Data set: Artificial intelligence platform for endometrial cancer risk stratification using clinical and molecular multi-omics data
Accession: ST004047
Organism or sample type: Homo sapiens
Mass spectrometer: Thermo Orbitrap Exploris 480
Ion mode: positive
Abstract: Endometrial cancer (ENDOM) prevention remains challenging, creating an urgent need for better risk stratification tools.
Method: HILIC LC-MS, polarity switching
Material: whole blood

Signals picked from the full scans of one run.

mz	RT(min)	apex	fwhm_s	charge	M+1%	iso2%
706.000	6.90	3.6e6	5	2	63	-
993.011	6.90	3.1e6	5	2	78	-
776.023	6.90	2.9e6	5	2	62	-
934.969	6.90	2.9e6	7	-	-	-
963.990	6.90	2.5e6	6	2	74	-
841.986	6.90	2.3e6	5	-	-	-
770.962	6.90	2.3e6	6	-	-	-
952.010	6.90	2.1e6	6	2	114	-
923.490	6.90	1.9e6	6	2	89	-
911.507	6.90	1.9e6	5	2	142	-
940.029	6.90	1.8e6	4	-	-	-
899.530	6.90	1.8e6	4	-	-	-
858.528	6.90	1.7e6	6	-	-	-
329.007	6.90	1.6e6	11	-	-	-
735.023	6.90	1.4e6	4	-	-	-
380.997	6.90	1.3e6	5	-	-	-
1119.041	6.91	5.9e6	5	1	40	36
747.001	6.91	5.6e6	5	1	41	-
1143.003	6.91	5.5e6	4	1	41	-
821.039	6.91	4.3e6	5	1	52	41
758.981	6.91	4.2e6	5	-	-	-
623.997	6.91	2.7e6	3	-	-	-
717.981	6.91	2.6e6	5	-	-	-
1002.959	6.91	2.5e6	7	1	70	-
926.516	6.91	2.5e6	3	-	-	-
811.963	6.91	2.3e6	5	-	-	-
1091.017	6.91	1.9e6	3	-	-	-
914.032	6.91	1.8e6	3	-	-	-
774.986	6.91	1.7e6	3	-	-	-
817.527	6.91	1.6e6	5	-	-	-
695.072	6.92	5.4e6	5	1	52	40
651.109	6.92	2.9e6	4	-	-	-
985.046	6.92	2.5e6	3	-	-	-
937.994	6.92	2.3e6	3	-	-	-
635.978	6.92	2.3e6	4	-	-	-
1084.961	6.92	1.9e6	4	-	-	-
724.999	6.92	1.6e6	4	-	-	-
1034.011	6.92	1.5e6	5	-	-	-
885.010	6.92	1.4e6	3	-	-	-
647.957	6.92	1.3e6	5	-	-	-
799.983	6.93	5.5e6	5	-	-	-
585.011	6.93	4.7e6	5	1	40	-
881.986	6.93	4.6e6	5	-	-	-
903.042	6.93	4.2e6	5	1	51	36
858.026	6.93	3.8e6	5	-	-	-
673.091	6.93	3.7e6	4	1	58	50
920.954	6.93	3.7e6	6	-	-	-
855.988	6.93	3.4e6	3	1	48	-
568.980	6.93	3.2e6	4	-	-	-
667.015	6.93	2.9e6	5	-	-	-
870.508	6.93	2.5e6	5	2	68	-
642.996	6.93	2.4e6	5	-	-	-
676.978	6.93	2.4e6	5	-	-	-
1045.993	6.93	2.4e6	5	-	-	-
829.506	6.93	2.3e6	4	-	-	-
779.029	6.93	2.3e6	3	-	-	-
838.951	6.93	2.2e6	5	-	-	-
721.006	6.93	2.1e6	4	-	-	-
478.990	6.93	2.0e6	5	-	-	-
1004.993	6.93	1.8e6	4	-	-	-
104.988	6.93	1.7e6	14	-	-	-
1075.013	6.93	1.7e6	7	-	-	-
78.781	6.93	1.6e6	5	-	-	-
688.959	6.93	1.5e6	8	-	-	-
247.004	6.93	1.3e6	9	-	-	-
486.977	6.94	2.9e6	4	-	-	-
375.005	6.94	2.8e6	4	-	-	-
396.987	6.94	2.8e6	5	-	-	-
747.503	6.94	2.7e6	5	2	85	-
803.009	6.94	2.7e6	5	2	74	-
560.993	6.94	2.3e6	4	-	-	-
841.486	6.94	2.3e6	5	-	-	-
832.028	6.94	1.9e6	5	-	-	-
422.040	6.94	1.7e6	5	-	-	-
800.484	6.94	1.6e6	5	-	-	-
624.498	6.94	1.6e6	5	-	-	-
771.462	6.94	1.2e6	4	-	-	-
674.944	6.94	1.1e6	4	-	-	-
852.966	6.95	2.9e6	7	-	-	-
729.960	6.95	2.3e6	5	-	-	-
893.966	6.95	2.0e6	5	-	-	-
187.006	6.95	1.8e6	7	-	-	-
935.473	6.95	1.6e6	5	-	-	-
856.492	6.95	1.6e6	5	2	101	-
744.975	6.95	1.3e6	4	-	-	-
940.996	6.96	1.4e6	3	-	-	-
606.956	6.96	1.1e6	8	-	-	-
763.944	6.96	1.1e6	5	-	-	-
363.998	6.96	9.6e5	3	-	-	-
837.960	6.97	4.6e6	5	-	-	-
685.934	6.97	2.7e6	7	-	-	-
861.921	6.97	2.2e6	5	-	-	-
489.042	6.97	1.3e6	15	-	-	-
949.484	6.97	1.3e6	3	-	-	-
449.982	6.97	1.2e6	6	-	-	-
226.981	6.97	9.6e5	6	-	-	-
199.991	6.97	8.5e5	19	-	-	-
755.956	6.99	6.1e6	4	2	46	-
796.958	6.99	5.0e6	4	-	-	-
714.955	6.99	4.9e6	5	-	-	-
325.036	6.99	4.6e6	15	-	-	-
878.960	6.99	4.5e6	4	-	-	-
919.963	6.99	3.6e6	4	2	56	-
767.937	6.99	3.5e6	5	-	-	-
996.906	6.99	3.2e6	14	-	-	-
849.940	6.99	2.9e6	5	-	-	-
931.943	6.99	2.4e6	5	-	-	-
908.484	6.99	2.1e6	3	-	-	-
797.460	6.99	2.1e6	4	-	-	-
973.948	6.99	2.0e6	6	-	-	-
838.460	6.99	2.0e6	4	-	-	-
879.464	6.99	1.7e6	5	-	-	-
227.991	6.99	1.6e6	28	-	-	-
816.926	6.99	1.6e6	9	-	-	-
891.443	6.99	1.6e6	3	2	170	-
751.965	6.99	1.5e6	3	-	-	-
571.045	6.99	1.4e6	9	-	-	-
964.957	6.99	1.4e6	5	-	-	-
874.968	6.99	1.3e6	6	-	-	-
821.420	6.99	1.3e6	6	-	-	-
1124.969	6.99	1.2e6	3	-	-	-
906.916	6.99	1.0e6	13	-	-	-
653.047	6.99	9.2e5	10	-	-	-
914.903	7.00	4.6e6	14	1	20	-
673.954	7.00	4.1e6	5	-	-	-
629.039	7.00	2.9e6	5	-	-	-
1078.910	7.00	2.9e6	5	-	-	-
711.040	7.00	2.3e6	4	-	-	-
779.917	7.00	2.3e6	5	-	-	-
824.970	7.00	2.1e6	7	-	-	-
697.915	7.00	2.0e6	5	-	-	-
603.931	7.00	1.8e6	7	-	-	-
814.942	7.00	1.8e6	4	-	-	-
715.457	7.00	1.6e6	4	-	-	-
824.913	7.00	1.4e6	5	-	-	-
662.476	7.00	1.2e6	6	-	-	-
1160.913	7.00	1.1e6	4	-	-	-
906.970	7.00	1.1e6	3	-	-	-
677.008	7.00	1.0e6	14	-	-	-
686.436	7.00	9.3e5	7	-	-	-
172.980	7.00	8.5e5	5	-	-	-
89.883	7.00	7.2e5	5	-	-	-
80.771	7.00	7.1e5	13	-	-	-
785.922	7.01	1.9e6	3	-	-	-
867.925	7.01	1.9e6	3	-	-	-
720.958	7.01	1.7e6	4	-	-	-
1013.946	7.01	1.5e6	4	-	-	-
943.924	7.01	1.3e6	5	-	-	-
390.937	7.01	1.3e6	21	-	-	-
650.936	7.01	1.3e6	4	-	-	-
521.926	7.01	1.3e6	13	-	-	-
761.959	7.01	1.3e6	5	-	-	-
817.005	7.01	1.2e6	3	-	-	-
855.944	7.01	1.2e6	4	-	-	-
802.960	7.01	1.1e6	3	-	-	-
652.998	7.01	1.0e6	5	-	-	-
458.970	7.01	9.4e5	5	-	-	-
570.996	7.01	7.4e5	6	-	-	-
738.946	7.02	5.6e6	5	1	21	-
516.894	7.02	5.5e6	5	-	-	-
762.905	7.02	5.3e6	5	1	19	-
465.032	7.02	5.2e6	8	1	28	21
844.908	7.02	4.8e6	5	1	20	-
547.036	7.02	3.6e6	7	1	26	-
614.929	7.02	3.3e6	5	-	-	-
926.912	7.02	3.3e6	5	1	25	-
1008.913	7.02	2.1e6	4	-	-	-
691.938	7.02	1.9e6	3	-	-	-
826.923	7.02	1.7e6	3	-	-	-
797.902	7.02	1.6e6	4	-	-	-
744.920	7.02	1.5e6	4	-	-	-
809.439	7.02	1.5e6	5	-	-	-
756.900	7.02	1.4e6	3	-	-	-
1090.914	7.02	1.3e6	5	-	-	-
638.955	7.02	1.3e6	3	-	-	-
1066.951	7.02	1.2e6	3	-	-	-
392.880	7.02	1.2e6	4	-	-	-
974.832	7.02	1.1e6	5	-	-	-
674.897	7.02	1.1e6	3	-	-	-
810.947	7.02	1.1e6	3	-	-	-
505.024	7.02	1.1e6	5	-	-	-
715.899	7.02	1.0e6	4	-	-	-
734.922	7.02	9.5e5	12	-	-	-
892.948	7.02	9.3e5	9	-	-	-
633.896	7.02	9.2e5	5	-	-	-
662.851	7.02	8.7e5	3	-	-	-
908.925	7.02	8.6e5	3	-	-	-
279.044	7.03	6.1e6	10	1	22	-
680.901	7.03	5.5e6	5	-	-	-
286.916	7.03	5.0e6	5	-	-	-
257.062	7.03	4.5e6	7	-	-	-
704.862	7.03	2.9e6	5	-	-	-
902.950	7.03	2.6e6	4	-	-	-
950.872	7.03	2.4e6	5	-	-	-
622.858	7.03	1.9e6	5	-	-	-
703.918	7.03	1.9e6	5	-	-	-
773.940	7.03	1.8e6	3	-	-	-
262.898	7.03	1.7e6	5	-	-	-
509.948	7.03	1.6e6	7	-	-	-
662.916	7.03	1.6e6	3	-	-	-
